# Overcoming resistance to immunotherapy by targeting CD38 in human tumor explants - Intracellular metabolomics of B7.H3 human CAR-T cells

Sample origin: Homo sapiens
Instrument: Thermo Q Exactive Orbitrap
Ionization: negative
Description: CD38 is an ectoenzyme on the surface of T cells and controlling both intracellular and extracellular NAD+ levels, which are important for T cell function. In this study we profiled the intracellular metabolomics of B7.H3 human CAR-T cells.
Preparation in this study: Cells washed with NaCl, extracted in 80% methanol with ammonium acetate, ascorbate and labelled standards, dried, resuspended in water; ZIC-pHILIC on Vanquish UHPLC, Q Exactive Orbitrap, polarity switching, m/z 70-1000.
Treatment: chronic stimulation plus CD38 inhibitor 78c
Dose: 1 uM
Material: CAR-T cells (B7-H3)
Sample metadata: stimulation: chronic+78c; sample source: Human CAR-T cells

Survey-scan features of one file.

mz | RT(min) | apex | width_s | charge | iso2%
364.057 | 10.90 | 1.0e6 | 9 | - | -
361.007 | 10.90 | 9.1e5 | 13 | 1 | -
280.977 | 10.90 | 7.7e5 | 16 | - | -
201.037 | 10.90 | 6.7e5 | 9 | - | -
367.105 | 10.90 | 5.2e5 | 9 | - | -
397.079 | 10.90 | 4.8e5 | 9 | - | -
359.119 | 10.90 | 3.7e5 | 11 | - | -
285.018 | 10.90 | 3.6e5 | 11 | - | -
254.913 | 10.90 | 3.5e5 | 12 | - | -
341.072 | 10.90 | 3.3e5 | 40 | - | -
282.033 | 10.90 | 3.1e5 | 12 | - | -
461.043 | 10.90 | 3.0e5 | 8 | - | -
221.012 | 10.90 | 2.7e5 | 12 | - | -
443.034 | 10.90 | 2.7e5 | 8 | - | -
360.011 | 10.90 | 2.6e5 | 12 | - | -
360.943 | 10.90 | 2.5e5 | 9 | - | -
319.011 | 10.90 | 2.5e5 | 9 | - | -
313.969 | 10.90 | 2.3e5 | 12 | - | -
479.067 | 10.90 | 2.3e5 | 14 | - | -
320.997 | 10.90 | 1.8e5 | 13 | - | -
708.023 | 10.90 | 1.7e5 | 8 | - | -
318.046 | 10.90 | 1.7e5 | 19 | - | -
161.045 | 10.92 | 1.3e6 | 11 | 1 | -
174.947 | 10.92 | 1.3e6 | 16 | - | -
314.965 | 10.92 | 1.1e6 | 9 | 1 | -
321.063 | 10.92 | 1.0e6 | 8 | 1 | 38
78.959 | 10.92 | 8.9e5 | 16 | - | -
279.072 | 10.92 | 8.6e5 | 14 | 1 | -
277.032 | 10.92 | 5.5e5 | 9 | - | -
379.069 | 10.92 | 5.1e5 | 9 | - | -
252.924 | 10.92 | 4.3e5 | 15 | - | -
235.991 | 10.92 | 4.2e5 | 11 | - | -
125.024 | 10.92 | 3.6e5 | 14 | - | -
523.068 | 10.92 | 3.3e5 | 9 | - | -
527.008 | 10.92 | 3.2e5 | 9 | - | -
357.959 | 10.92 | 3.0e5 | 14 | - | -
205.052 | 10.92 | 2.8e5 | 14 | - | -
531.054 | 10.92 | 2.8e5 | 9 | - | -
625.948 | 10.92 | 2.7e5 | 11 | - | -
320.067 | 10.92 | 2.4e5 | 6 | - | -
286.970 | 10.92 | 2.1e5 | 14 | - | -
279.981 | 10.92 | 2.0e5 | 16 | - | -
215.033 | 10.92 | 2.0e5 | 11 | - | -
183.041 | 10.92 | 1.9e5 | 16 | - | -
312.891 | 10.92 | 1.8e5 | 15 | - | -
392.943 | 10.92 | 1.8e5 | 9 | - | -
316.954 | 10.92 | 1.7e5 | 6 | - | -
140.983 | 10.94 | 6.9e5 | 12 | - | -
170.993 | 10.94 | 6.9e5 | 14 | - | -
213.051 | 10.94 | 4.7e5 | 11 | - | -
124.988 | 10.94 | 3.9e5 | 13 | - | -
461.058 | 10.94 | 3.3e5 | 13 | - | -
516.972 | 10.94 | 3.3e5 | 8 | - | -
427.036 | 10.94 | 2.8e5 | 13 | - | -
187.025 | 10.94 | 2.7e5 | 20 | - | -
312.007 | 10.94 | 2.7e5 | 42 | - | -
194.946 | 10.94 | 2.6e5 | 14 | - | -
293.051 | 10.94 | 2.6e5 | 23 | - | -
392.903 | 10.94 | 2.4e5 | 14 | - | -
176.936 | 10.94 | 2.1e5 | 14 | - | -
121.041 | 10.94 | 2.0e5 | 16 | - | -
609.964 | 10.94 | 1.8e5 | 13 | - | -
200.986 | 10.94 | 1.7e5 | 15 | - | -
565.956 | 10.94 | 1.7e5 | 9 | - | -
313.004 | 10.96 | 9.1e5 | 48 | - | -
558.912 | 10.96 | 3.9e5 | 16 | - | -
264.473 | 10.96 | 3.8e5 | 12 | - | -
257.041 | 10.96 | 3.5e5 | 12 | - | -
449.031 | 10.96 | 2.4e5 | 9 | - | -
583.966 | 10.96 | 2.2e5 | 9 | - | -
431.047 | 10.96 | 2.0e5 | 14 | - | -
505.013 | 10.96 | 2.0e5 | 14 | - | -
543.943 | 10.96 | 2.0e5 | 9 | - | -
549.952 | 10.96 | 2.0e5 | 11 | - | -
279.035 | 10.96 | 1.9e5 | 18 | - | -
142.998 | 10.98 | 9.6e5 | 12 | - | -
445.053 | 10.98 | 8.6e5 | 12 | 1 | -
545.967 | 10.98 | 3.8e5 | 14 | 1 | -
233.030 | 10.98 | 2.6e5 | 26 | - | -
259.045 | 10.98 | 2.5e5 | 25 | - | -
335.073 | 10.98 | 2.4e5 | 22 | - | -
282.993 | 10.98 | 1.8e5 | 16 | - | -
549.937 | 10.98 | 1.7e5 | 19 | - | -
213.040 | 10.99 | 2.5e5 | 14 | - | -
243.014 | 10.99 | 1.7e5 | 18 | - | -
185.009 | 11.01 | 9.9e5 | 11 | - | -
288.949 | 11.01 | 7.9e5 | 20 | - | -
88.988 | 11.01 | 7.6e5 | 43 | - | -
257.030 | 11.01 | 5.3e5 | 14 | - | -
210.972 | 11.01 | 4.0e5 | 23 | - | -
141.019 | 11.01 | 3.1e5 | 18 | - | -
289.033 | 11.01 | 3.0e5 | 9 | - | -
367.052 | 11.01 | 2.6e5 | 12 | - | -
307.030 | 11.01 | 2.5e5 | 16 | - | -
229.035 | 11.01 | 2.2e5 | 19 | - | -
195.030 | 11.01 | 2.0e5 | 13 | - | -
366.927 | 11.01 | 1.9e5 | 20 | - | -
287.953 | 11.01 | 1.9e5 | 18 | - | -
201.004 | 11.03 | 7.2e5 | 12 | - | -
395.064 | 11.03 | 5.6e5 | 14 | 1 | -
266.088 | 11.03 | 3.5e5 | 11 | - | -
194.906 | 11.03 | 3.4e5 | 25 | - | -
278.951 | 11.03 | 3.0e5 | 16 | - | -
146.993 | 11.05 | 3.8e5 | 8 | - | -
201.040 | 11.05 | 2.0e5 | 12 | - | -
247.045 | 11.07 | 4.0e5 | 28 | - | -
245.125 | 11.07 | 1.7e5 | 15 | - | -
425.038 | 11.09 | 1.1e6 | 6 | 1 | -
149.009 | 11.09 | 3.2e5 | 12 | - | -
305.062 | 11.09 | 2.9e5 | 13 | - | -
199.025 | 11.09 | 1.7e5 | 46 | - | -
335.157 | 11.11 | 1.1e6 | 14 | - | -
346.056 | 11.11 | 3.2e5 | 13 | - | -
328.937 | 11.11 | 3.1e5 | 20 | - | -
349.022 | 11.11 | 2.6e5 | 19 | - | -
272.041 | 11.13 | 1.4e6 | 14 | 1 | -
392.015 | 11.13 | 8.5e5 | 16 | - | -
395.027 | 11.13 | 6.3e5 | 25 | - | -
406.031 | 11.13 | 4.9e5 | 19 | - | -
390.954 | 11.13 | 3.0e5 | 17 | - | -
183.030 | 11.13 | 2.5e5 | 23 | - | -
348.955 | 11.13 | 2.0e5 | 25 | - | -
290.099 | 11.13 | 1.7e5 | 41 | - | -
135.024 | 11.15 | 1.4e6 | 9 | - | -
134.047 | 11.15 | 6.4e5 | 39 | - | -
152.986 | 11.15 | 3.8e5 | 16 | - | -
135.045 | 11.15 | 2.2e5 | 15 | - | -
365.017 | 11.15 | 1.9e5 | 19 | - | -
346.947 | 11.15 | 1.8e5 | 21 | - | -
233.010 | 11.15 | 1.8e5 | 22 | - | -
422.998 | 11.17 | 9.5e5 | 12 | - | -
402.995 | 11.17 | 6.0e5 | 12 | - | -
135.022 | 11.17 | 5.4e5 | 7 | - | -
422.984 | 11.17 | 4.2e5 | 13 | - | -
282.020 | 11.17 | 4.0e5 | 12 | - | -
96.985 | 11.17 | 2.5e5 | 100 | - | -
135.013 | 11.17 | 2.0e5 | 16 | - | -
199.170 | 11.17 | 1.7e5 | 21 | - | -
416.040 | 11.19 | 2.9e5 | 17 | 1 | -
479.108 | 11.19 | 2.6e5 | 15 | - | -
326.973 | 11.19 | 2.5e5 | 15 | - | -
135.048 | 11.19 | 2.4e5 | 15 | - | -
135.012 | 11.19 | 2.3e5 | 17 | - | -
307.047 | 11.21 | 1.4e6 | 14 | - | -
309.992 | 11.21 | 1.1e6 | 27 | - | -
394.015 | 11.21 | 4.8e5 | 15 | - | -
105.757 | 11.21 | 4.0e5 | 13 | - | -
306.051 | 11.21 | 3.7e5 | 14 | - | -
422.791 | 11.21 | 2.5e5 | 14 | - | -
474.974 | 11.21 | 2.4e5 | 13 | - | -
154.014 | 11.21 | 1.8e5 | 34 | - | -
554.080 | 11.21 | 1.7e5 | 15 | - | -
157.012 | 11.23 | 1.4e6 | 23 | - | -
456.992 | 11.23 | 1.4e6 | 13 | 1 | -
350.041 | 11.23 | 5.8e5 | 19 | - | -
566.052 | 11.23 | 5.7e5 | 12 | 1 | -
378.036 | 11.23 | 3.5e5 | 16 | - | -
72.993 | 11.23 | 3.1e5 | 13 | - | -
306.939 | 11.23 | 2.8e5 | 14 | - | -
445.004 | 11.23 | 2.8e5 | 13 | - | -
93.034 | 11.23 | 2.4e5 | 421 | - | -
735.983 | 11.23 | 2.3e5 | 14 | - | -
587.030 | 11.23 | 1.9e5 | 14 | - | -
279.052 | 11.25 | 1.3e6 | 15 | 1 | -
480.982 | 11.25 | 4.9e5 | 17 | - | -
161.026 | 11.25 | 3.5e5 | 20 | - | -
452.992 | 11.25 | 3.3e5 | 12 | - | -
207.004 | 11.25 | 2.9e5 | 10 | - | -
534.968 | 11.25 | 2.6e5 | 13 | - | -
135.025 | 11.27 | 1.4e6 | 13 | - | -
135.037 | 11.27 | 6.9e5 | 14 | 1 | 18
423.060 | 11.27 | 5.8e5 | 12 | - | -
278.056 | 11.27 | 4.2e5 | 13 | - | -
135.071 | 11.27 | 3.7e5 | 16 | - | -
134.987 | 11.27 | 3.1e5 | 19 | - | -
496.955 | 11.27 | 2.2e5 | 19 | - | -
423.250 | 11.27 | 2.1e5 | 12 | - | -
308.051 | 11.27 | 1.8e5 | 9 | - | -
125.900 | 11.27 | 1.8e5 | 7 | - | -
95.980 | 11.29 | 1.2e6 | 244 | - | -
362.084 | 11.29 | 8.8e5 | 32 | 1 | -
96.977 | 11.29 | 8.5e5 | 166 | - | -
238.007 | 11.29 | 5.1e5 | 32 | - | -
273.025 | 11.29 | 3.8e5 | 18 | - | -
172.985 | 11.29 | 2.2e5 | 23 | - | -
500.999 | 11.29 | 1.9e5 | 15 | - | -
392.028 | 11.31 | 2.1e5 | 6 | - | -
244.970 | 11.31 | 1.7e5 | 27 | - | -
338.073 | 11.32 | 7.2e5 | 17 | - | -
171.012 | 11.32 | 2.8e5 | 385 | - | -
362.051 | 11.34 | 3.3e5 | 11 | - | -
200.020 | 11.34 | 3.1e5 | 16 | - | -
394.031 | 11.34 | 2.1e5 | 22 | - | -
364.071 | 11.34 | 1.9e5 | 8 | - | -
571.090 | 11.34 | 1.8e5 | 12 | - | -
313.020 | 11.36 | 2.5e5 | 12 | - | -
194.996 | 11.38 | 2.5e5 | 22 | - | -
510.950 | 11.38 | 1.7e5 | 27 | - | -
466.943 | 11.40 | 7.4e5 | 16 | 1 | -
163.113 | 11.40 | 3.2e5 | 449 | - | -
333.057 | 11.40 | 2.1e5 | 13 | - | -
250.978 | 11.40 | 1.9e5 | 37 | - | -
259.022 | 11.42 | 1.2e6 | 12 | 1 | -
387.969 | 11.42 | 7.9e5 | 34 | - | -
206.989 | 11.42 | 3.5e5 | 41 | - | -
267.035 | 11.42 | 2.3e5 | 13 | - | -
255.014 | 11.42 | 1.7e5 | 15 | - | -
184.985 | 11.44 | 2.6e5 | 15 | - | -
179.019 | 11.44 | 2.5e5 | 20 | - | -
135.945 | 11.44 | 2.0e5 | 73 | - | -
363.037 | 11.44 | 1.8e5 | 16 | - | -
154.975 | 11.44 | 1.7e5 | 11 | - | -
417.058 | 11.44 | 1.7e5 | 12 | - | -
429.088 | 11.46 | 5.8e5 | 12 | - | -
432.091 | 11.46 | 3.8e5 | 11 | - | -
426.021 | 11.46 | 2.5e5 | 46 | - | -
247.045 | 11.46 | 2.2e5 | 12 | - | -
201.051 | 11.48 | 1.2e6 | 9 | 1 | 11
316.981 | 11.48 | 8.3e5 | 30 | 1 | 7
425.080 | 11.48 | 6.1e5 | 11 | - | -
241.012 | 11.48 | 5.4e5 | 9 | - | -
293.051 | 11.48 | 3.7e5 | 26 | - | -
245.041 | 11.48 | 2.4e5 | 11 | - | -
341.072 | 11.52 | 3.9e5 | 12 | - | -
117.019 | 11.56 | 5.6e5 | 28 | - | -
161.009 | 11.56 | 5.2e5 | 29 | - | -
315.984 | 11.56 | 2.5e5 | 28 | - | -
220.936 | 11.56 | 1.7e5 | 33 | - | -
129.019 | 11.58 | 9.8e5 | 6 | 1 | -
276.931 | 11.58 | 3.9e5 | 40 | - | -
271.057 | 11.58 | 3.2e5 | 9 | - | -
335.042 | 11.58 | 2.8e5 | 16 | - | -
263.041 | 11.58 | 2.7e5 | 31 | - | -
257.924 | 11.58 | 2.0e5 | 47 | - | -
185.045 | 11.58 | 1.7e5 | 13 | - | -
289.067 | 11.60 | 6.4e5 | 11 | 1 | -
275.040 | 11.60 | 4.5e5 | 32 | - | -
206.030 | 11.60 | 2.4e5 | 14 | - | -
183.041 | 11.60 | 2.2e5 | 18 | - | -
281.997 | 11.60 | 1.8e5 | 13 | - | -
335.006 | 11.62 | 9.2e5 | 9 | 1 | -
257.030 | 11.62 | 7.1e5 | 14 | 1 | -
378.927 | 11.62 | 2.9e5 | 12 | - | -
334.010 | 11.62 | 2.6e5 | 8 | - | -
360.971 | 11.62 | 2.4e5 | 23 | - | -
215.019 | 11.62 | 2.2e5 | 23 | - | -
364.052 | 11.62 | 1.8e5 | 29 | - | -
256.959 | 11.62 | 1.7e5 | 13 | - | -
301.949 | 11.62 | 1.7e5 | 11 | - | -
178.982 | 11.64 | 1.4e6 | 11 | - | -
222.972 | 11.64 | 7.7e5 | 11 | - | -
299.953 | 11.64 | 4.0e5 | 12 | - | -
177.986 | 11.64 | 3.4e5 | 11 | - | -
282.993 | 11.66 | 5.0e5 | 23 | - | -
242.030 | 11.66 | 2.2e5 | 14 | - | -
221.976 | 11.66 | 1.9e5 | 12 | - | -
252.983 | 11.68 | 3.1e5 | 13 | - | -
344.073 | 11.68 | 1.7e5 | 13 | - | -
367.052 | 11.70 | 1.8e5 | 20 | - | -
263.052 | 11.72 | 1.2e6 | 11 | 1 | -
235.046 | 11.72 | 5.4e5 | 19 | 1 | -
451.073 | 11.72 | 2.6e5 | 19 | 1 | -
219.062 | 11.74 | 8.6e5 | 11 | 1 | -
291.035 | 11.74 | 3.0e5 | 15 | - | -
227.031 | 11.74 | 2.0e5 | 18 | - | -
301.020 | 11.74 | 2.0e5 | 15 | - | -
265.056 | 11.75 | 6.1e5 | 9 | 1 | -
291.087 | 11.75 | 2.3e5 | 12 | - | -
201.040 | 11.75 | 1.9e5 | 41 | - | -
292.891 | 11.75 | 1.8e5 | 12 | - | -
336.898 | 11.77 | 5.8e5 | 36 | - | -
317.062 | 11.77 | 3.5e5 | 12 | - | -
309.046 | 11.77 | 3.3e5 | 13 | - | -
272.883 | 11.77 | 2.6e5 | 15 | - | -
194.940 | 11.77 | 2.4e5 | 28 | - | -
310.902 | 11.77 | 2.1e5 | 12 | - | -
194.906 | 11.79 | 7.1e5 | 33 | - | -
233.030 | 11.79 | 4.2e5 | 15 | - | -
162.960 | 11.79 | 2.8e5 | 34 | - | -
221.030 | 11.79 | 2.3e5 | 12 | - | -
461.057 | 11.79 | 1.7e5 | 16 | - | -
380.905 | 11.79 | 1.7e5 | 34 | - | -
273.072 | 11.81 | 3.7e5 | 9 | - | -
298.913 | 11.81 | 3.2e5 | 31 | - | -
320.895 | 11.81 | 1.9e5 | 27 | - | -
228.931 | 11.81 | 1.7e5 | 29 | - | -
328.925 | 11.81 | 1.7e5 | 27 | - | -
305.051 | 11.83 | 1.0e6 | 9 | 1 | -
468.958 | 11.83 | 8.6e5 | 8 | 1 | 8
96.977 | 11.83 | 6.6e5 | 19 | - | -
187.025 | 11.83 | 5.5e5 | 12 | - | -
113.024 | 11.83 | 4.0e5 | 14 | - | -
85.029 | 11.83 | 3.6e5 | 13 | - | -
231.014 | 11.83 | 2.7e5 | 11 | - | -
174.954 | 11.83 | 2.7e5 | 46 | - | -
467.962 | 11.83 | 2.1e5 | 7 | - | -
122.967 | 11.83 | 2.0e5 | 34 | - | -
416.977 | 11.83 | 2.0e5 | 9 | - | -
343.031 | 11.83 | 2.0e5 | 19 | - | -
384.066 | 11.83 | 1.9e5 | 13 | - | -
381.079 | 11.83 | 1.7e5 | 13 | - | -
309.009 | 11.83 | 1.7e5 | 9 | - | -
386.986 | 11.83 | 1.6e5 | 11 | - | -
269.014 | 11.85 | 7.3e5 | 9 | - | -
157.014 | 11.85 | 5.5e5 | 11 | - | -
168.981 | 11.85 | 4.1e5 | 11 | - | -
251.003 | 11.85 | 3.3e5 | 9 | - | -
398.967 | 11.85 | 2.3e5 | 16 | - | -
494.955 | 11.85 | 2.3e5 | 9 | - | -
335.902 | 11.85 | 1.7e5 | 38 | - | -
268.017 | 11.85 | 1.7e5 | 7 | - | -
204.015 | 11.87 | 2.0e5 | 18 | - | -
235.026 | 11.87 | 1.9e5 | 11 | - | -
340.930 | 11.89 | 4.6e5 | 14 | 1 | -
166.975 | 11.89 | 4.3e5 | 9 | - | -
279.035 | 11.89 | 2.1e5 | 11 | - | -
345.057 | 11.91 | 9.7e5 | 13 | 1 | -
301.067 | 11.91 | 2.6e5 | 13 | - | -
321.007 | 11.93 | 3.2e5 | 8 | - | -
305.062 | 11.95 | 1.0e6 | 11 | 1 | -
611.146 | 11.95 | 9.7e5 | 13 | 1 | 14
304.995 | 11.95 | 6.1e5 | 9 | - | -
229.083 | 11.95 | 2.8e5 | 12 | - | -
305.069 | 11.95 | 2.5e5 | 13 | 2 | -
393.923 | 11.95 | 2.1e5 | 18 | - | -
303.999 | 11.95 | 2.0e5 | 8 | - | -
617.154 | 11.97 | 1.2e6 | 12 | 1 | 9
368.923 | 11.97 | 8.1e5 | 19 | 1 | -
308.072 | 11.97 | 5.8e5 | 12 | 2 | -
614.150 | 11.97 | 4.8e5 | 13 | 1 | 26
306.570 | 11.97 | 2.0e5 | 15 | - | -
588.075 | 11.97 | 1.9e5 | 14 | - | -
639.135 | 11.97 | 1.8e5 | 12 | - | -
314.946 | 11.99 | 1.1e6 | 16 | - | -
347.920 | 11.99 | 9.5e5 | 18 | - | -
306.015 | 11.99 | 5.3e5 | 9 | - | -
202.941 | 11.99 | 5.0e5 | 11 | - | -
226.932 | 11.99 | 4.7e5 | 9 | - | -
504.928 | 11.99 | 4.4e5 | 18 | 1 | -
128.968 | 11.99 | 3.7e5 | 12 | - | -
263.021 | 11.99 | 3.2e5 | 8 | - | -
594.925 | 11.99 | 2.3e5 | 9 | 1 | -
410.934 | 11.99 | 2.2e5 | 12 | - | -
126.944 | 11.99 | 1.9e5 | 13 | - | -
308.953 | 11.99 | 1.9e5 | 6 | - | -
633.128 | 11.99 | 1.7e5 | 12 | - | -
271.938 | 12.01 | 1.2e6 | 16 | 1 | -
204.979 | 12.01 | 1.1e6 | 7 | - | -
299.915 | 12.01 | 7.1e5 | 8 | 1 | -
349.916 | 12.01 | 6.6e5 | 18 | - | -
264.946 | 12.01 | 6.3e5 | 7 | - | -
131.998 | 12.01 | 4.6e5 | 12 | - | -
300.913 | 12.01 | 4.4e5 | 8 | - | -
251.961 | 12.01 | 3.7e5 | 15 | 2 | -
203.983 | 12.01 | 2.7e5 | 7 | - | -
236.968 | 12.01 | 2.3e5 | 11 | - | -
216.939 | 12.01 | 2.3e5 | 12 | - | -
149.954 | 12.01 | 2.1e5 | 8 | - | -
289.000 | 12.01 | 2.1e5 | 11 | - | -
144.945 | 12.01 | 1.9e5 | 11 | - | -
454.871 | 12.01 | 1.7e5 | 8 | - | -
138.987 | 12.03 | 1.3e6 | 18 | - | -
312.942 | 12.03 | 1.2e6 | 11 | - | -
424.920 | 12.03 | 7.5e5 | 11 | 1 | -
221.938 | 12.03 | 7.4e5 | 8 | - | -
281.960 | 12.03 | 6.4e5 | 8 | - | -
313.949 | 12.03 | 4.8e5 | 15 | - | -
114.984 | 12.03 | 4.1e5 | 14 | - | -
191.965 | 12.03 | 4.1e5 | 13 | - | -
648.876 | 12.03 | 4.0e5 | 11 | 1 | -
137.991 | 12.03 | 3.1e5 | 18 | - | -
199.954 | 12.03 | 3.0e5 | 20 | - | -
536.897 | 12.03 | 2.9e5 | 8 | - | -
244.972 | 12.03 | 2.9e5 | 11 | - | -
445.904 | 12.03 | 2.8e5 | 18 | - | -
402.995 | 12.03 | 2.6e5 | 15 | - | -
233.011 | 12.03 | 2.3e5 | 11 | - | -
322.949 | 12.03 | 2.3e5 | 11 | - | -
402.925 | 12.03 | 2.2e5 | 8 | - | -
400.927 | 12.03 | 1.9e5 | 11 | - | -
76.970 | 12.05 | 1.3e6 | 21 | - | -
192.961 | 12.05 | 1.2e6 | 14 | - | -
392.923 | 12.05 | 9.5e5 | 18 | - | -
272.935 | 12.05 | 8.9e5 | 16 | - | -
197.958 | 12.05 | 7.1e5 | 21 | - | -
426.894 | 12.05 | 5.4e5 | 18 | - | -
350.912 | 12.05 | 3.5e5 | 18 | - | -
391.032 | 12.05 | 3.0e5 | 13 | - | -
89.011 | 12.05 | 1.9e5 | 9 | - | -
440.894 | 12.05 | 1.7e5 | 11 | - | -
211.971 | 12.07 | 9.1e5 | 16 | - | -
96.977 | 12.07 | 6.7e5 | 255 | - | -
469.904 | 12.07 | 3.6e5 | 18 | - | -
664.849 | 12.07 | 2.0e5 | 11 | - | -
391.927 | 12.09 | 4.8e5 | 19 | - | -
446.900 | 12.09 | 4.0e5 | 14 | - | -
120.977 | 12.09 | 3.0e5 | 18 | - | -
384.937 | 12.09 | 2.3e5 | 15 | - | -
548.877 | 12.09 | 2.2e5 | 15 | - | -
244.929 | 12.09 | 1.7e5 | 7 | - | -
